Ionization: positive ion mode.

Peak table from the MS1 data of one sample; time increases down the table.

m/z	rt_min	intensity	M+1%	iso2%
313.900	9.61	4.1e0	-	-
111.987	9.62	1.8e1	-	-
100.015	9.62	8.1e0	-	-
110.522	9.63	6.9e0	-	-
140.995	9.64	1.4e1	-	-
131.973	9.64	6.1e0	-	-
140.952	9.64	5.4e0	-	-
130.010	9.65	9.1e0	-	-
146.946	9.65	2.0e0	-	-
184.986	9.66	2.0e1	-	-
158.007	9.67	1.7e1	-	-
101.508	9.68	5.1e0	-	-
169.980	9.69	1.6e1	-	-
145.940	9.70	2.0e1	-	-
171.997	9.70	1.4e1	-	-
114.975	9.71	1.5e1	-	-
258.894	9.71	1.2e1	-	-
115.967	9.72	2.9e1	-	-
154.994	9.72	2.4e1	-	-
199.997	9.72	6.1e0	-	-
146.969	9.72	4.1e0	-	-
313.905	9.72	4.1e0	-	-
111.522	9.74	2.2e1	-	-
101.011	9.74	5.1e0	-	-
199.997	9.75	6.1e0	-	-
236.948	9.76	8.1e0	-	-
102.091	9.76	8.1e0	-	-
109.026	9.76	5.1e0	-	-
112.959	9.77	1.8e1	-	-
166.982	9.78	3.0e0	-	-
253.909	9.78	3.0e0	-	-
111.983	9.79	2.3e1	-	-
109.020	9.79	3.0e0	-	-
137.991	9.80	9.9e0	-	-
140.972	9.80	7.3e0	-	-
143.962	9.82	1.7e1	-	-
159.971	9.82	1.3e1	-	-
102.094	9.82	7.1e0	-	-
158.005	9.83	1.7e1	-	-
112.959	9.83	1.5e1	-	-
